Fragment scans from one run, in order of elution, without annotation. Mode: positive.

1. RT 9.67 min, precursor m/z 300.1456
Ion m/z;Int.
211.1837;66
212.1447;62
240.1217;132
241.0688;61
253.2222;53
254.2003;79
265.1886;128
282.1922;493
283.1452;1000

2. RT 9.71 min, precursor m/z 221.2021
Ion m/z;Int.
109.1280;68
111.0614;52
125.1444;83
133.1533;88
151.0858;41
161.1783;203
162.0858;72
163.1353;251
165.1745;141
177.0478;61
193.2015;163
203.1841;1000
204.0588;191

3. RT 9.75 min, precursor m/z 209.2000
Ion m/z;Int.
113.0774;54
135.1628;138
139.0250;205
149.1232;542
151.1253;255
152.0988;268
153.1876;139
163.1726;88
167.0320;361
173.1271;58
181.0677;60
182.1805;652
191.1492;1000
192.2182;172

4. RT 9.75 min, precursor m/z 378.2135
Ion m/z;Int.
97.0646;569
99.0440;1000
108.0739;402
113.0597;663
114.0281;381
115.0762;650
118.9815;457
123.0804;510
128.9538;436
138.8570;368
209.2040;393
333.3431;414
352.1413;349
360.1120;612

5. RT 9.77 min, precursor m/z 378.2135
Ion m/z;Int.
97.0528;130
99.1196;78
101.1370;76
113.1362;86
115.1266;91
141.0434;72
157.1215;93
248.2572;110
293.1257;65
343.2685;151
346.2790;73
360.1628;364
361.1998;338
378.2099;1000

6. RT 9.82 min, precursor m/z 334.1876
Ion m/z;Int.
99.0844;326
109.1283;148
111.0352;115
113.0194;257
115.0985;323
123.0960;164
149.1428;201
167.1227;131
169.1821;238
171.0594;396
274.2305;147
299.2124;200
316.2805;413
317.1491;1000

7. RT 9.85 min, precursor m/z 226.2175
Ion m/z;Int.
127.1650;127
136.0856;104
140.1577;76
141.1712;605
150.1727;391
155.1383;67
166.1270;1000
169.1587;258
180.0641;74
184.2353;185
190.1614;66
198.1159;62
208.1042;755
209.1521;449

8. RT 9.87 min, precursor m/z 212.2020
Ion m/z;Int.
122.0943;111
127.1308;168
141.0646;566
152.1584;380
153.1170;869
154.0937;322
166.1488;185
170.1470;317
171.2020;86
176.1353;87
184.2074;115
194.1452;1000
195.0662;417
196.0447;105

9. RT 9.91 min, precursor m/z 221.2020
Ion m/z;Int.
113.0847;72
123.1166;69
137.1203;46
161.1405;146
163.1504;219
165.1760;86
175.1550;250
177.1357;124
180.0527;49
193.2034;69
203.1339;1000
204.0660;150

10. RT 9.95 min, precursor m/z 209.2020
Ion m/z;Int.
113.0935;51
135.1458;56
139.1351;245
149.1017;341
151.1718;122
152.1956;196
153.1537;92
163.1675;121
167.0846;321
177.1817;54
181.2075;81
182.2097;352
191.1771;1000
192.1963;146

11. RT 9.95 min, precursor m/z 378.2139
Ion m/z;Int.
97.0645;684
99.0437;937
115.0753;660
123.0810;1000
125.9025;543
131.0717;714
141.0919;698
262.0522;715
308.3101;564
316.1577;574
345.7220;539
357.3483;566
360.1200;865
360.1662;536

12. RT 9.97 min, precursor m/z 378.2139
Ion m/z;Int.
101.1156;123
113.0447;216
115.1344;194
141.1003;158
318.0133;346
319.0526;174
319.9862;198
324.9577;91
334.1354;109
337.2675;103
342.0747;121
343.2019;269
360.2057;678
361.2802;1000

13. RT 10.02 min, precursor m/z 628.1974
Ion m/z;Int.
223.1042;189
323.1607;75
371.0944;249
415.2653;109
445.1523;114
498.2694;163
543.1929;156
551.8373;68
568.2218;139
570.2974;208
592.3953;86
593.3132;270
610.1567;249
611.3723;1000

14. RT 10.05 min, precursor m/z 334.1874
Ion m/z;Int.
99.0738;170
101.1185;280
113.1248;278
115.0721;216
123.1495;143
149.1309;160
157.1429;134
167.0873;193
169.1624;275
171.1981;399
204.2409;149
257.2452;108
316.2852;318
317.1892;1000

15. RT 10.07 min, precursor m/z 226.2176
Ion m/z;Int.
122.1379;70
123.0969;58
136.1633;59
141.0810;426
143.1266;41
150.0606;292
166.1360;628
167.0858;1000
168.1215;162
184.1318;98
208.1370;472
209.0912;198
210.1095;206

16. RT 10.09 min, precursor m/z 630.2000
Ion m/z;Int.
223.0889;378
224.9417;151
371.1398;336
373.2610;183
387.0922;124
445.1978;160
446.5386;151
447.1726;244
572.2828;148
595.2015;1000
609.8605;110
611.2576;222
612.4996;732
613.6074;301

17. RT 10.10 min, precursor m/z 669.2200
Ion m/z;Int.
325.1534;532
411.4406;363
439.3315;418
483.3492;365
497.3496;372
539.3779;772
584.3452;593
607.0176;583
609.2606;881
611.3875;1000
625.2422;449
639.3175;490
651.2666;979
660.4930;445

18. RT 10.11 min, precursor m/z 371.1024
Ion m/z;Int.
149.0454;63
267.0001;523
281.0525;101
285.0110;1000
299.0620;68
355.0714;548

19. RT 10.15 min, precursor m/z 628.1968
Ion m/z;Int.
223.1570;460
240.8771;117
354.9763;88
368.3246;74
371.1688;1000
389.0704;107
445.2166;180
490.3706;115
539.7811;116
543.1660;97
583.9841;103
593.1849;498
610.2330;303
611.4411;515

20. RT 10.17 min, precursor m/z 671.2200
Ion m/z;Int.
367.2406;232
483.1200;243
539.4141;279
541.2833;829
543.0377;331
555.3286;220
586.2327;272
589.0884;281
611.2404;905
613.3224;545
627.3266;437
635.3282;269
653.2950;1000
654.5108;515

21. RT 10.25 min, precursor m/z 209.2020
Ion m/z;Int.
135.1373;79
139.0249;202
149.0580;397
152.1504;285
163.2103;88
165.1820;46
167.1599;432
173.2222;42
181.2128;65
191.0948;1000
192.2320;191

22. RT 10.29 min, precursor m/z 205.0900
Ion m/z;Int.
100.9980;51
109.1077;47
135.0565;129
145.0462;44
147.1072;246
149.0315;542
159.1812;277
163.0571;305
187.1866;1000
187.9567;40

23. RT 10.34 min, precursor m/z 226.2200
Ion m/z;Int.
72.0913;81
86.1195;620
100.1292;727
111.0859;41
122.1382;68
123.1545;80
141.1618;400
150.1081;270
166.1174;632
167.2051;1000
168.1541;115
209.1886;83

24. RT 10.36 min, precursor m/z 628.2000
Ion m/z;Int.
243.0287;69
383.3378;62
415.3800;137
498.4182;72
543.1476;160
554.4123;98
565.2756;76
566.3906;57
568.1016;135
570.3712;106
583.8895;86
593.5331;65
610.2960;425
611.4542;1000

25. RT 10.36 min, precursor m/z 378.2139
Ion m/z;Int.
97.0654;377
99.0438;1000
113.0607;414
123.0808;527
184.8827;270
315.0245;372
360.1091;429
360.2228;280

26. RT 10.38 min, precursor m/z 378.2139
Ion m/z;Int.
99.1356;282
111.0494;455
113.0774;462
115.1402;338
123.1264;289
141.1000;378
157.1155;302
293.0400;210
318.2465;566
319.2455;235
333.2989;189
343.2761;338
360.2154;1000
361.2057;918

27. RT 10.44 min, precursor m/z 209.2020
Ion m/z;Int.
111.0914;75
113.1174;96
123.1331;69
124.1189;123
149.0544;449
151.1209;150
163.1938;113
165.1237;97
166.1220;89
167.1067;353
177.1340;112
182.2015;437
191.1348;1000
192.2448;101

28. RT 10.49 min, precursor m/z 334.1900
Ion m/z;Int.
97.1191;255
101.0318;527
109.0564;215
111.0970;171
113.0897;281
115.1363;286
123.0868;168
149.0285;254
167.1841;180
169.0765;363
171.0711;320
299.0977;279
316.2786;391
317.1819;1000

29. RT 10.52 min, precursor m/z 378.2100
Ion m/z;Int.
97.0654;797
97.9707;394
99.0443;1000
101.0602;499
113.0592;401
116.0647;330
127.0295;345
131.0704;366
305.1595;384
318.2127;363
350.1314;370
360.2188;350

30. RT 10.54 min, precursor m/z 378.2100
Ion m/z;Int.
99.0860;87
113.0806;74
115.1313;131
123.0886;60
248.1350;72
251.2384;57
311.1238;52
318.1085;120
320.2808;64
333.8901;56
337.2306;65
360.1678;311
361.1918;392
378.2119;1000

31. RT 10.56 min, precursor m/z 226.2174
Ion m/z;Int.
86.1002;546
100.1021;668
123.1642;96
123.9645;58
141.1172;367
150.1513;255
166.0869;447
167.0967;1000
168.1524;99
169.1932;57
180.1709;80
184.2125;101
208.1365;380
209.1456;180

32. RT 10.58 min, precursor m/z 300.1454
Ion m/z;Int.
200.0746;44
212.1891;59
237.0304;45
240.2473;91
241.1335;79
254.3044;43
264.1983;53
265.2178;78
282.1606;363
283.1743;1000

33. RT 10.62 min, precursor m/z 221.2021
Ion m/z;Int.
109.1083;63
111.1456;40
123.0563;40
125.1437;57
137.1526;46
161.1313;243
163.1696;161
165.1810;45
175.1534;93
177.0933;60
179.1070;203
193.1439;126
203.1139;1000
204.1670;75

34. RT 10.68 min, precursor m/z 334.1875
Ion m/z;Int.
97.0737;350
99.0864;197
101.1328;378
109.1316;297
113.1135;247
115.1436;316
149.1209;243
167.0457;364
169.1763;308
171.1776;431
257.2023;183
299.2087;193
316.3226;508
317.2163;1000

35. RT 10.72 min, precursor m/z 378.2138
Ion m/z;Int.
97.0646;591
99.0443;1000
101.0599;372
104.0309;338
105.8645;283
111.0456;352
115.0757;690
137.0915;287
141.0930;495
158.9832;265
256.0244;338
256.7264;302
274.0465;301
320.1185;268

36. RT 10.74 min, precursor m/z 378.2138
Ion m/z;Int.
97.1087;388
99.0901;364
111.0815;170
113.0276;510
115.1054;249
123.0797;236
141.1747;148
157.1367;229
290.1494;134
317.8642;336
320.2816;235
343.1393;275
360.1976;1000
361.2434;685

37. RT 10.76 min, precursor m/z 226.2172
Ion m/z;Int.
71.9984;50
86.0698;592
100.0599;610
122.1379;47
128.1674;46
150.1634;271
152.1644;48
166.0942;672
167.1206;1000
168.2204;106
169.1829;70
190.2058;53
208.0875;488
209.2281;225

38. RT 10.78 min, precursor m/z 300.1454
Ion m/z;Int.
163.0985;7
225.2578;8
228.1385;6
240.3008;15
241.0158;12
242.0998;8
264.0924;6
265.1393;6
282.1525;45
283.1180;111
300.1425;1000

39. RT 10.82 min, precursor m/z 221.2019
Ion m/z;Int.
113.1447;83
137.1279;135
149.1556;66
151.1578;78
161.0484;229
162.0058;126
163.1486;278
164.9865;110
175.1866;189
177.1445;91
179.2208;203
193.1244;166
203.1053;1000
204.2218;83

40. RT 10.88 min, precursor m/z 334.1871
Ion m/z;Int.
99.0788;158
101.0262;558
109.1297;209
111.0767;170
113.0793;268
115.0829;395
149.1559;249
157.1368;145
167.1736;174
169.1075;333
171.1175;373
299.1312;139
316.1528;310
317.1443;1000

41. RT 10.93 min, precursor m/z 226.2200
Ion m/z;Int.
86.1130;912
123.1377;245
141.1858;620
142.0588;64
166.0971;741
167.1525;1000
180.2269;151
184.1740;55
208.2080;549

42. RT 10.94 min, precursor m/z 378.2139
Ion m/z;Int.
97.0657;460
99.0443;1000
115.0759;612
123.0799;553
135.0068;354
156.0887;344
174.8368;401
277.3379;419
341.3623;448
360.2134;407
360.2916;468

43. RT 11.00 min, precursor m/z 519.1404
Ion m/z;Int.
147.0664;176
149.0453;494
152.0292;63
181.0834;79
204.7797;71
221.0845;96
281.0522;1000
299.0633;731
326.9664;217
341.0173;137
341.8856;70
344.9780;280
359.0290;109
415.0393;266

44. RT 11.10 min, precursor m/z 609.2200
Ion m/z;Int.
351.3493;93
479.0938;157
521.3795;168
523.9478;178
525.0312;104
527.0644;116
548.4716;117
549.2943;480
550.2775;107
551.2584;322
565.1426;181
590.3542;116
591.4201;1000
592.3499;316

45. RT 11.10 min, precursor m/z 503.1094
Ion m/z;Int.
147.0663;322
149.0455;1000
167.0562;127
221.0854;270
239.0960;91
281.0524;896
299.0630;601
326.9671;305
341.0192;236
344.9776;394
359.0300;153
415.0385;362

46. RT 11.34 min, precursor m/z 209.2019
Ion m/z;Int.
113.1278;54
135.0581;47
139.0986;150
149.0434;410
151.1290;110
152.1500;231
153.1505;113
163.1975;103
166.2117;51
167.1242;255
191.1061;1000
192.2433;180

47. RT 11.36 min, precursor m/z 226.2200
Ion m/z;Int.
86.1067;165
100.1288;177
127.1580;12
136.1607;14
141.1674;90
150.1590;59
154.1253;12
166.1789;153
167.1147;234
180.1950;28
190.1093;15
208.2157;130
209.1351;50
226.2189;1000

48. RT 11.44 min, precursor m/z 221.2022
Ion m/z;Int.
111.1358;59
124.9843;65
133.1410;62
157.1707;45
162.0779;68
163.1126;219
165.1299;51
179.1267;139
203.2160;1000
204.1371;68

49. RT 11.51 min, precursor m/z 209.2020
Ion m/z;Int.
113.1477;43
139.1500;185
149.1178;396
151.1578;187
153.1868;77
163.1401;116
166.2122;47
167.0930;452
182.1741;292
191.1046;1000

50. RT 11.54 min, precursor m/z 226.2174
Ion m/z;Int.
141.1316;357
150.1519;286
164.1355;70
166.1515;690
167.1399;1000
168.1539;175
169.2039;107
184.2293;79
208.2345;463
209.2047;156

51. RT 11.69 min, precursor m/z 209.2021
Ion m/z;Int.
100.0848;81
113.1054;52
139.0739;179
149.0410;406
151.1776;90
153.1304;121
163.2050;88
167.1581;363
191.0788;1000

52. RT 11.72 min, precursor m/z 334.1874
Ion m/z;Int.
97.0780;331
99.0617;216
101.0993;395
108.9995;306
113.0644;247
115.0323;303
149.0712;237
167.1392;254
169.1994;270
171.1422;386
299.1898;271
316.2646;270
317.1218;1000
334.1919;742

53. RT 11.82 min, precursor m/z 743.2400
Ion m/z;Int.
513.2012;219
537.3922;294
553.2067;219
649.2499;221
655.4444;353
661.1221;234
669.0693;316
681.1982;310
683.2476;738
685.2159;323
699.4814;293
707.1826;274
725.5010;1000
726.5146;537

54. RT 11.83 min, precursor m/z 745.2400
Ion m/z;Int.
255.2556;162
465.4047;115
547.5157;143
557.3372;136
603.4421;109
615.3669;310
657.3060;128
659.7689;111
660.6477;161
669.5814;125
683.5638;212
726.6140;286
727.4852;1000
728.4809;461

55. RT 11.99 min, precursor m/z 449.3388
Ion m/z;Int.
141.0964;194
290.2388;235
291.2167;243
319.2410;149
332.8010;134
365.0523;186
389.0905;380
391.0179;205
403.3098;150
405.1165;133
413.2852;157
431.2198;1000
432.2549;264
433.1763;186

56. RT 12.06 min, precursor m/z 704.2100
Ion m/z;Int.
371.0741;131
569.2901;147
619.0201;212
641.3022;135
643.6399;211
644.4220;192
646.0685;195
660.1536;168
669.3049;354
685.5857;153
686.5451;908
687.5052;223
695.2518;1000
696.0781;210

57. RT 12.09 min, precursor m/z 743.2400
Ion m/z;Int.
311.3674;357
511.9896;181
613.4517;304
631.4716;214
655.3629;284
658.2246;286
659.1968;292
669.4993;196
683.2430;604
685.3093;471
699.2616;253
724.8807;239
725.5598;1000
726.5652;271

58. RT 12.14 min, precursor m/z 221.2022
Ion m/z;Int.
109.1199;63
124.9826;45
133.1295;94
135.0741;46
136.1788;70
162.1259;94
165.0921;120
175.1612;285
179.1118;196
193.1104;227
203.1342;1000

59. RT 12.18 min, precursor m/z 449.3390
Ion m/z;Int.
123.1210;99
142.1685;93
289.1871;133
290.1740;94
291.1844;175
361.2285;127
389.2050;398
391.3083;302
403.3504;103
405.1005;106
413.2091;116
431.2496;1000
432.2900;175
433.1339;159

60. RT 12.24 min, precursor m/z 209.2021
Ion m/z;Int.
124.1515;52
135.1378;72
139.1230;211
149.0372;492
151.1180;97
152.1423;264
153.2003;128
163.0799;87
166.1912;83
167.0891;392
173.1275;61
182.2156;402
191.1508;1000
192.1854;181

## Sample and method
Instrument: LTQ Velos ETD
Run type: blank
Method: lipidomics LC-MS/MS positive mode
Project: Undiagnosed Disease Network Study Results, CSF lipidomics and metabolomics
